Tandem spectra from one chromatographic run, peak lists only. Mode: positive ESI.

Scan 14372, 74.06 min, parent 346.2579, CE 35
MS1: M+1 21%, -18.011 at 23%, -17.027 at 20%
mz = [329.2831,328.3768,318.1926,310.6783,309.8552,297.0932,293.2686,286.9415,282.9187,275.2057,257.7644,253.2304,251.3175,241.0826,191.2277,161.1656,158.8288,117.0048];
intensity = [21.1,100.0,9.7,32.8,8.4,10.9,53.7,9.3,8.7,18.4,11.2,18.7,12.1,44.1,7.8,11.6,8.8,11.7];

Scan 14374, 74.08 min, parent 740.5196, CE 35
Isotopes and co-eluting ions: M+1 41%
mz = [599.5187];
intensity = [100.0];

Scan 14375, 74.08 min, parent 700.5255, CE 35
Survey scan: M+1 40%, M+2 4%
mz = [682.5002,667.1523,364.3848,337.3621,266.3233];
intensity = [11.6,3.2,100.0,22.0,8.3];

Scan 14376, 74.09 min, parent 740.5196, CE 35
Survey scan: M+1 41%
mz = [600.6870,600.0677,519.3311,496.2900];
intensity = [100.0,32.2,3.2,3.1];

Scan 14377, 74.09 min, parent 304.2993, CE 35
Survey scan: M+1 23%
mz = [287.0789,269.1860,256.2428,242.1954,213.1424,171.1527,133.0089,91.9475,90.9489];
intensity = [5.7,4.5,7.6,8.0,100.0,2.2,3.4,2.5,3.6];

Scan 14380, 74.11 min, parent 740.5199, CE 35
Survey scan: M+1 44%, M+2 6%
mz = [599.5248];
intensity = [100.0];

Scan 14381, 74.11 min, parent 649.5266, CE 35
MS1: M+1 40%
mz = [632.0916,631.4886,622.8705,604.2853,578.6725,570.9878,551.3289,523.6964,508.9215,508.3172,485.3878,469.4872,441.1980,435.2302,383.2277,354.3732,334.2996,184.0364];
intensity = [11.1,42.0,9.8,17.2,26.3,10.2,10.8,20.1,3.7,5.7,8.1,10.7,5.7,4.7,5.7,15.8,12.3,100.0];

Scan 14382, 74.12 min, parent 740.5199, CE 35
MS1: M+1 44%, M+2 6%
mz = [724.6531,601.6124,600.6154,599.3875,595.3745,468.3915];
intensity = [2.4,100.0,12.7,6.3,3.1,3.2];

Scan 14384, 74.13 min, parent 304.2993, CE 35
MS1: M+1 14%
mz = [296.0987,289.2996,288.0536,282.1244,212.2114,90.8943];
intensity = [3.9,2.5,4.9,2.2,100.0,6.9];

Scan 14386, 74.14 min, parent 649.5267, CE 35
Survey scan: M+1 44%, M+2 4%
mz = [631.3853,612.0208,605.5308,600.5579,591.1636,582.4708,566.9500,561.4803,538.4570,535.1207,508.5810,487.2200,484.8887,411.3994,352.8677,270.9888,263.2137,184.0067];
intensity = [100.0,18.1,33.0,59.5,17.1,31.1,10.4,10.7,23.1,17.2,69.7,22.4,11.2,16.6,31.1,16.3,18.6,90.9];

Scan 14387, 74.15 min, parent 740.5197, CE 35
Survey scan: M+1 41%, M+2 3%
mz = [724.8892,720.1354,602.1846,601.5812,600.6946,599.5495,595.4658,496.6522,482.3903,464.1625,324.1953,284.2555];
intensity = [2.6,2.6,3.5,100.0,14.5,10.9,2.1,3.1,2.4,3.4,3.6,2.5];

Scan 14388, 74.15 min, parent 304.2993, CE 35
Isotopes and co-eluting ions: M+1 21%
mz = [288.2310,287.3130,263.8987,262.2628,258.8843,245.3057,235.0872,214.1945,180.8470,174.9574,150.9660,126.8396,111.9333,92.1013,91.0370];
intensity = [38.3,100.0,12.6,4.7,31.5,56.4,8.0,7.3,9.1,13.4,9.6,13.6,10.9,90.1,93.8];

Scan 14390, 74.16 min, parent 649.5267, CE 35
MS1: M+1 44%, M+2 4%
mz = [632.5505,631.6000,623.2787,603.8215,602.3638,584.7346,574.8157,568.8903,545.1398,536.2664,520.5540,509.5534,392.9802,349.3135,325.3832,318.2909,185.1223,184.2003];
intensity = [54.8,21.8,11.3,29.9,11.3,7.8,32.6,100.0,36.2,8.2,11.7,30.8,10.2,37.3,9.2,14.6,15.9,45.0];

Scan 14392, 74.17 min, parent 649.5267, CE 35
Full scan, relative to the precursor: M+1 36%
mz = [631.5923,612.7952,607.0661,569.8557,435.0829,377.8235,364.6934,184.0355];
intensity = [12.7,26.4,8.2,17.5,8.0,40.1,4.7,100.0];

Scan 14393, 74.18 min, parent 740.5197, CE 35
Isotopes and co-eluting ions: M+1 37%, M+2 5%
mz = [724.4305,601.6901,600.9908,599.5034,563.9803,496.2404];
intensity = [2.4,100.0,46.4,14.0,2.3,5.4];

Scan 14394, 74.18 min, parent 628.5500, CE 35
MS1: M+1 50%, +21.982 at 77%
mz = [584.9837,581.7747,575.1642,567.5786,556.0511,554.4354,551.5875,537.0920,523.5576,516.2597,515.1157,510.4581,475.4728,383.4201,355.2599,331.1741,257.3165,231.0589];
intensity = [5.7,4.7,3.2,7.6,6.0,7.5,4.4,6.4,94.2,5.0,2.7,3.1,10.7,63.6,100.0,3.6,2.8,2.9];

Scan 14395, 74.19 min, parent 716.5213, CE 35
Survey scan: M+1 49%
mz = [698.1653,605.4393,575.4680,507.5425,487.2936,385.0627];
intensity = [3.9,5.0,100.0,3.2,2.2,6.3];

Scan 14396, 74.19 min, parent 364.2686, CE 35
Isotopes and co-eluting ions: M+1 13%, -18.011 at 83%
mz = [349.3585,346.1269,333.2827,328.7073,322.8663,321.0480,277.2691,250.0385,210.9653,209.2399,201.0637,181.0946,177.0647,167.1625,163.0726,147.1495,132.8600,131.9321];
intensity = [21.1,100.0,12.2,13.5,26.5,20.4,8.6,11.3,18.8,10.2,11.0,17.2,12.5,16.3,9.0,10.8,8.5,10.5];

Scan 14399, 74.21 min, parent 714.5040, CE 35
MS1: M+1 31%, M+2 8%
mz = [699.1939,698.1901,690.4685,688.2540,680.1674,606.0508,600.8098,595.3013,585.1323,575.5162,574.4248,573.6091,561.7921,533.2657,512.0513,402.3616];
intensity = [6.9,2.0,4.6,4.6,3.0,4.9,2.0,3.1,6.6,100.0,25.5,2.0,2.4,3.2,2.3,2.2];

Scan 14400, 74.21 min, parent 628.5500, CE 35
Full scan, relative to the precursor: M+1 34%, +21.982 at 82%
mz = [621.4127,611.0579,610.2507,570.1650,563.6787,557.0527,555.8967,527.5176,523.5944,522.2953,481.8289,473.0887,383.2900,381.2335,369.1656,355.4117,327.3075];
intensity = [3.1,2.2,5.9,5.1,7.2,7.4,3.4,4.1,100.0,2.7,8.7,7.4,45.3,2.4,5.4,64.7,4.4];

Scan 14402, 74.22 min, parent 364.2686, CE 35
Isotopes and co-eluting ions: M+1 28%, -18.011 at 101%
mz = [356.1514,347.3504,346.2553,334.2850,328.4079,319.7858,287.3592,277.7759,276.8398,221.1551,209.1212,192.1073,183.0131,179.1774,177.0971,167.0738,152.9611,141.0912];
intensity = [13.5,24.3,100.0,12.5,39.2,11.8,17.1,24.9,11.9,12.2,19.3,8.8,11.6,9.2,17.4,8.8,9.7,10.4];

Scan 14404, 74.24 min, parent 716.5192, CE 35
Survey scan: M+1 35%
mz = [699.6306,688.3392,670.0941,656.0677,575.6487,574.8841,533.3313,516.7774,420.9452];
intensity = [3.7,6.3,4.7,3.3,100.0,24.3,4.7,3.1,4.1];

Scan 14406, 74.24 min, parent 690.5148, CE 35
mz = [577.4372,550.1127,549.3220,448.2434];
intensity = [5.2,6.2,100.0,4.7];

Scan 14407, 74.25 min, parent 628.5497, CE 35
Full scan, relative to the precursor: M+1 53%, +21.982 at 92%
mz = [611.1531,610.2774,603.3810,589.9634,588.4628,568.2312,545.4521,523.5229,507.3243,505.1231,495.7080,475.2407,411.4422,383.4623,355.3168];
intensity = [16.1,6.0,2.9,4.2,2.0,4.4,4.0,100.0,4.1,2.8,3.6,11.1,5.4,39.2,59.5];

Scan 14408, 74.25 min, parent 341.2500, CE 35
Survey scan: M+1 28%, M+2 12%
mz = [323.3559,314.7273,297.0124,281.1941,241.2305,231.0621,222.9612,217.2370,146.9381];
intensity = [100.0,2.1,6.2,7.6,3.6,2.2,6.6,9.2,3.0];

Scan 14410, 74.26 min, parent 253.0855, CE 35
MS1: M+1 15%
mz = [239.0586,238.1657,236.0832,235.1391,225.2531,217.2255,196.9885,194.9473,189.0873,179.0451,167.0958,156.8784,152.0679,150.9448,147.0090,129.0668,105.1391,96.9717];
intensity = [5.7,29.8,5.6,9.7,16.5,8.0,7.9,3.4,3.8,6.0,2.3,2.5,3.2,100.0,2.2,3.9,4.8,2.5];

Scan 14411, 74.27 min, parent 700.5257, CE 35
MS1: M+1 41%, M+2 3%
mz = [683.5592,682.8998,570.3252,525.1006,383.3483,365.3589,364.2858,338.3185,337.3895,266.2939];
intensity = [11.7,7.7,3.3,2.4,2.0,32.9,100.0,13.0,17.6,6.7];

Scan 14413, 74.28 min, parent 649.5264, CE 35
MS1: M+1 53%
mz = [632.7211,615.4906,599.9408,591.2726,568.8654,544.9232,509.5745,485.1241,480.3348,467.4877,345.0452,334.0074,318.2931,185.1166,184.1120];
intensity = [4.6,18.7,24.1,10.5,100.0,15.7,30.5,3.8,5.2,19.0,7.8,13.7,19.9,13.7,64.0];

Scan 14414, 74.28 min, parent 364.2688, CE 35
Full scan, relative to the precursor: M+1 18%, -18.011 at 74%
mz = [352.7434,347.0539,346.0668,303.1264,251.1832,249.0605,211.2168,203.1642,197.0030,181.1519,166.0371,165.0671,157.1024,141.0963,138.9985,136.8755,127.0168,120.8623];
intensity = [32.3,12.0,100.0,7.3,7.3,6.6,11.7,8.5,4.9,6.0,8.5,11.2,5.1,4.9,9.9,8.0,6.4,18.2];

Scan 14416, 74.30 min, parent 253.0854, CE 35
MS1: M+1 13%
mz = [235.2964,226.1858,225.2659,217.1900,211.2388,210.0154,208.9595,197.1647,169.0627,167.1382,152.0129,150.9730,135.1730,129.0594,102.9188,96.9318,95.0504,93.0805];
intensity = [32.5,3.0,11.8,11.4,4.4,3.3,2.9,16.6,6.0,4.5,3.3,100.0,5.0,9.7,5.7,10.3,4.7,4.2];

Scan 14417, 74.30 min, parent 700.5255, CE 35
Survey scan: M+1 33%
mz = [684.4273,683.6400,682.5773,666.2863,461.3542,449.1459,365.3599,364.3195,338.3950,337.3006,266.1612];
intensity = [3.9,15.2,9.1,2.2,2.6,2.2,49.7,100.0,14.4,19.2,5.9];

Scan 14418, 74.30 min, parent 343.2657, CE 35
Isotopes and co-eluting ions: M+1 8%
mz = [325.3547,324.7252,311.8689,309.2458,259.2589];
intensity = [100.0,4.3,2.7,3.2,2.4];

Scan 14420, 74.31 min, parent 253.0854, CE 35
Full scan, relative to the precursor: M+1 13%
mz = [244.0649,239.0599,238.2318,237.1287,236.1937,226.2747,224.9710,212.7564,210.1109,196.9848,191.1631,181.1589,176.0262,173.9575,171.9467,156.1745,151.9588,150.9711];
intensity = [8.8,52.7,10.2,28.1,22.1,12.0,14.0,11.5,8.3,18.2,7.6,12.5,13.4,17.8,11.9,7.7,73.2,100.0];

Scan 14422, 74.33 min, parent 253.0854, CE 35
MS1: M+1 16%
mz = [251.1284,239.1104,238.2035,217.2730,211.0883,210.0325,197.1472,194.0894,185.0513,179.1239,175.0866,167.1524,155.1948,151.0118,141.0163,133.1515,128.9601,76.8797];
intensity = [3.1,2.3,4.5,9.3,2.0,3.6,3.8,3.7,5.1,4.9,5.0,9.5,3.4,100.0,2.1,5.6,12.2,2.9];

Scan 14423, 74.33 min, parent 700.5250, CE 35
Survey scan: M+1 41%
mz = [683.7837,597.5930,449.3492,365.4285,364.2861,337.3658,266.1857,264.2781];
intensity = [3.0,4.6,2.5,34.4,100.0,21.1,32.1,3.2];

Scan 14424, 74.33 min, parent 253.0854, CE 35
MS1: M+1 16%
mz = [239.3880,194.9204,169.2234,161.2041,138.1819,67.1572];
intensity = [47.2,31.2,32.0,100.0,40.8,14.4];

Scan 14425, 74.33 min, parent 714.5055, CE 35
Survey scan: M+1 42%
mz = [695.6218,691.3731,671.0034,638.3903,627.8293,573.4474,414.2427,378.7504];
intensity = [8.5,2.5,3.4,4.3,2.4,100.0,3.5,2.2];

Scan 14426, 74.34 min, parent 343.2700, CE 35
mz = [325.3079,307.2878,294.1658,283.1471,157.0852];
intensity = [100.0,3.1,2.2,3.1,2.0];

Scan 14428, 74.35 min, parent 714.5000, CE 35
mz = [696.4388,612.6938,573.5764,558.0729];
intensity = [2.6,3.0,100.0,2.9];

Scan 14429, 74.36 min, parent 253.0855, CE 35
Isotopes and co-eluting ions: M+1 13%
mz = [239.2554,236.2220,226.1187,195.0552,167.1820,152.0571,150.9256,147.1329,135.0621,128.8452];
intensity = [26.3,8.4,21.8,11.8,5.9,100.0,32.2,18.9,8.7,21.4];

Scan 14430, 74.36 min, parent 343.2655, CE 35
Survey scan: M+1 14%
mz = [325.3739,307.3502,284.2527];
intensity = [100.0,4.6,3.4];

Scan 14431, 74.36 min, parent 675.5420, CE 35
mz = [657.7056,656.9661,654.3892,640.3569,637.7025,632.3505,621.1079,614.5184,559.4338,527.2799,505.2713,501.3080,495.2914,480.3307,422.4662,364.3172,287.3155,248.8087];
intensity = [84.3,93.8,76.9,42.0,91.8,54.4,79.8,29.5,42.1,38.1,18.5,17.3,100.0,25.8,29.6,24.1,27.3,17.4];

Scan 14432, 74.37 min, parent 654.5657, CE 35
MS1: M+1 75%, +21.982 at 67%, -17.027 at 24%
mz = [637.2455,636.5609,624.2479,611.9067,566.3875,549.6537,538.4220,500.1945,455.3938,409.3713,381.3564,355.2454,276.1258];
intensity = [20.8,21.0,2.2,2.5,7.0,100.0,3.0,7.4,9.1,24.9,13.2,63.9,2.4];

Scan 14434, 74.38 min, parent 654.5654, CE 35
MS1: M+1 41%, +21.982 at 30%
mz = [644.9354,637.5391,636.6065,635.8522,624.2757,618.9227,618.2343,595.4494,594.3795,549.5394,521.3976,510.3020,411.6777,409.3412,400.0729,383.4171,381.3174,355.3416];
intensity = [9.7,27.2,19.8,8.7,2.7,5.5,4.2,3.6,7.9,92.0,6.9,8.0,3.0,39.7,3.0,15.2,25.5,100.0];

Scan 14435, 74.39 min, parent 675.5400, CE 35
mz = [658.4017,657.5376,577.0923,564.4417,534.6246];
intensity = [24.0,100.0,36.4,13.5,64.5];

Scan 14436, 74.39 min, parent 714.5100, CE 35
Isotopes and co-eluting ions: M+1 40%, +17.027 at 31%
mz = [678.5778,573.5647,364.6811,350.3904];
intensity = [3.0,100.0,2.5,3.3];

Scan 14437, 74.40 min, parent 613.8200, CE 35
mz = [577.2909,553.4133,519.4503,515.3629,274.2821];
intensity = [100.0,56.4,19.5,11.6,15.7];

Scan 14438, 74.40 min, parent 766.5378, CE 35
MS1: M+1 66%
mz = [751.3201,750.6549,724.2906,707.3889,693.3155,686.4146,670.5762,662.5667,627.8001,627.1279,583.4824,556.3170,530.7210,369.2267];
intensity = [2.2,10.3,3.2,4.3,16.2,7.8,2.1,3.1,100.0,89.3,5.5,10.0,2.5,2.6];

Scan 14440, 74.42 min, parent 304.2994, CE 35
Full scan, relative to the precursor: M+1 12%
mz = [212.2321,90.9427];
intensity = [100.0,5.8];

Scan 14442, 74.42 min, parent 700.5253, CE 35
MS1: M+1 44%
mz = [682.4478,364.3636,337.3685];
intensity = [11.3,100.0,24.2];

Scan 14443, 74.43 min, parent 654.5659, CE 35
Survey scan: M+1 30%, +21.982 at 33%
mz = [637.4138,636.3120,577.8322,549.5530,538.5959,521.6419,516.4781,484.9969,477.1132,474.8857,421.1635,411.4399,410.0334,409.3889,383.1589,381.3232,355.2531,295.1531];
intensity = [39.2,29.4,4.1,100.0,5.2,7.7,3.9,3.8,8.5,5.4,5.2,3.7,5.0,77.9,4.2,47.3,100.0,4.8];

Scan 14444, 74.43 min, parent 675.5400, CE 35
mz = [658.7071,646.2327,639.3601,637.2437,609.7046,445.3627];
intensity = [86.2,93.0,37.3,60.8,100.0,36.7];

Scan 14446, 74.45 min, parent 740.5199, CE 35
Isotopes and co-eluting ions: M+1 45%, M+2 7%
mz = [599.5186];
intensity = [100.0];

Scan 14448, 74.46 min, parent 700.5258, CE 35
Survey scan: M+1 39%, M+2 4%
mz = [682.5704,559.4430,538.5727,364.9365,364.3140,337.3524,266.3114];
intensity = [15.1,2.3,2.4,3.0,100.0,26.8,11.1];

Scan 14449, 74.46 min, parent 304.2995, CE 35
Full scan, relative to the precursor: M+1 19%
mz = [286.9762,285.9636,280.7104,273.1818,267.9143,258.0624,251.2203,237.2418,154.9757,97.0800,91.0061];
intensity = [27.1,24.6,3.5,2.3,2.7,2.1,5.8,3.6,2.6,2.7,100.0];

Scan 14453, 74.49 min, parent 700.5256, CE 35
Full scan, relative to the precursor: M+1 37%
mz = [682.4893,680.6094,364.2755,337.3298,266.2934];
intensity = [12.9,2.2,100.0,22.3,8.4];

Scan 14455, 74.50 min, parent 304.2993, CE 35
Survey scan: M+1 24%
mz = [212.2395,90.9650];
intensity = [100.0,6.7];

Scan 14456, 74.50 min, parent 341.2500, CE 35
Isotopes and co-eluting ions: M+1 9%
mz = [323.2253,305.1685,299.2032,247.2842,182.9001];
intensity = [100.0,4.5,3.1,6.2,2.0];

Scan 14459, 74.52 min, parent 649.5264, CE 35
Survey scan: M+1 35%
mz = [632.2507,631.5757,613.3887,603.5871,600.7141,587.3859,580.4473,565.8740,533.3021,517.5339,501.1025,495.7910,492.2259,455.6937,423.9829,421.9225,261.2995,184.0652];
intensity = [12.2,58.1,12.6,13.2,6.1,9.7,3.6,4.0,3.1,8.1,5.9,7.2,6.8,13.7,5.0,5.4,8.3,100.0];

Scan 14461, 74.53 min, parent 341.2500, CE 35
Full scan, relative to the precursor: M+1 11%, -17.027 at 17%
mz = [323.2722,287.2451,247.2618,206.9906,148.9806];
intensity = [100.0,3.0,3.3,2.4,2.2];

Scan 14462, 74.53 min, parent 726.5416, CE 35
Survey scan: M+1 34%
mz = [704.6757,654.0928,596.2900,585.9580,585.2985,481.2746,392.4449,390.4460,388.2110,362.7341,339.7100,337.3110,292.3495];
intensity = [4.2,4.4,2.6,6.0,18.5,2.3,3.8,100.0,6.8,4.5,3.7,2.6,9.3];

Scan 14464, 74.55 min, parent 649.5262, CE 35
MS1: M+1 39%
mz = [631.3502,629.7585,618.0651,613.1077,605.6107,600.4270,585.4340,559.1966,517.2701,508.6757,491.0383,486.9568,431.3080,387.1906,344.0898,280.0927,238.8500,184.1604];
intensity = [58.1,12.6,4.9,13.1,18.3,5.4,10.7,3.7,11.0,10.4,3.7,12.0,9.0,4.6,5.6,4.5,5.5,100.0];

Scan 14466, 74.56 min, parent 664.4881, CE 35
mz = [605.7523,552.4959,523.5169,517.2496,479.1772,209.0873,170.9839];
intensity = [2.7,2.4,100.0,5.0,3.5,3.8,2.6];

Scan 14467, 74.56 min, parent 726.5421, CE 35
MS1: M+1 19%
mz = [708.4965,707.8856,703.1131,679.6786,663.0020,644.5944,627.3089,613.0836,585.4153,571.5223,464.6702,390.4277,388.3544,364.4283,363.8121,337.3685,315.9966,292.2808];
intensity = [10.5,6.7,5.0,5.2,6.3,3.2,4.8,5.5,18.1,5.0,3.8,100.0,9.5,15.0,4.2,15.8,3.5,12.0];

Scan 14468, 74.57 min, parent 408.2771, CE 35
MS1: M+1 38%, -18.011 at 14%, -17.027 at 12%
mz = [390.4203,387.3672,376.2454,372.6982,371.7378,363.4183,355.1542,351.7264,323.3447,321.2968,319.7806,295.1786,261.2130,238.9132,237.0415,226.9554,159.1560,135.0605];
intensity = [100.0,4.0,7.0,7.5,6.9,6.2,17.2,5.5,19.8,8.3,4.4,10.2,9.6,6.6,10.1,6.1,4.2,6.2];

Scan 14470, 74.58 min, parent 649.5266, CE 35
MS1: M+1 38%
mz = [554.9316,532.3678,508.7791,236.3007,184.8201,184.0203];
intensity = [9.6,7.4,12.2,26.1,18.7,100.0];

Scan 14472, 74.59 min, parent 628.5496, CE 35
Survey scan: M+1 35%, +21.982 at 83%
mz = [611.1444,554.2626,539.9610,523.5128,520.1690,496.4727,475.4758,434.7468,383.3074,367.8819,355.3314,327.2855];
intensity = [4.4,3.6,2.2,100.0,2.5,3.5,11.1,2.0,45.9,3.0,90.3,6.5];

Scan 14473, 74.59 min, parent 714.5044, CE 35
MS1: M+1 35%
mz = [707.4918,699.2905,636.0321,585.1225,575.6268,574.9921,573.6035,563.6667,556.4897,506.2073,476.6586,475.2784,389.7405];
intensity = [9.7,2.9,2.9,4.0,100.0,91.0,4.4,5.5,5.1,5.1,2.5,5.2,5.8];

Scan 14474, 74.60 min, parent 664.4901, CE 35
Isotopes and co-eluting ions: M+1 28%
mz = [656.0619,647.1387,645.9642,634.8439,628.7556,624.7531,604.4392,551.5217,539.2607,523.5964,502.5543,489.4706,479.2577,441.2748,346.1140];
intensity = [9.7,8.0,12.1,13.8,6.2,7.7,5.0,7.1,4.1,100.0,8.9,2.0,2.6,3.0,4.0];

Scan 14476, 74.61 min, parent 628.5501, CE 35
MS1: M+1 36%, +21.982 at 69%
mz = [619.6694,615.6114,611.7816,611.1283,610.3625,589.1324,579.7720,576.2946,554.2106,551.0928,523.5032,507.1951,503.5888,498.5038,475.3168,411.3253,383.4149,355.3616];
intensity = [3.3,6.6,5.7,2.8,2.7,5.9,3.3,3.3,2.9,3.2,100.0,5.0,2.8,2.8,11.3,4.4,31.5,98.8];

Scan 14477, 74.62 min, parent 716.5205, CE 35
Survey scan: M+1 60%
mz = [697.9636,575.5267,574.3476,572.6592,563.4139,534.7838,500.1363,490.5194,324.2344,292.3257,264.9290];
intensity = [4.5,100.0,9.3,8.2,11.1,8.0,5.4,15.3,4.1,5.7,9.1];

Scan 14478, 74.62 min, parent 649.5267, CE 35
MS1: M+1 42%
mz = [641.8807,636.3284,633.5006,632.7806,631.9705,615.1868,608.9664,604.9071,569.0667,545.2445,509.5368,493.0055,483.1681,479.6565,343.3007,247.2238,185.1497,184.0508];
intensity = [16.7,30.0,10.8,38.7,43.0,11.0,9.8,36.9,35.3,32.9,100.0,9.5,18.6,11.6,13.4,36.2,20.2,61.7];

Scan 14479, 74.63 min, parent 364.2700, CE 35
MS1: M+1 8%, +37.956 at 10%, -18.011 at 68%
mz = [347.0178,346.2324,315.1775,306.1395,305.1136,304.3759,303.0696,297.0716,294.9954,289.1704,277.2717,261.3293,241.1334,195.2521,193.1327,155.1213,151.0486,139.1198];
intensity = [16.7,100.0,24.1,12.1,15.3,21.6,11.5,10.9,12.7,11.6,24.9,20.8,8.8,8.1,77.4,17.0,21.3,9.6];

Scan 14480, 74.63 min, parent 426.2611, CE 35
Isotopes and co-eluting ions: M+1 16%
mz = [408.2016,285.3499,216.1422,185.1469];
intensity = [100.0,43.6,4.5,3.3];

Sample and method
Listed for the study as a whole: food metagenome, blank sample
Mass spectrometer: LTQ-FT (Thermo Fisher Scientific)
Sample: food: Cheeses (processed); organism: food metagenome
Study: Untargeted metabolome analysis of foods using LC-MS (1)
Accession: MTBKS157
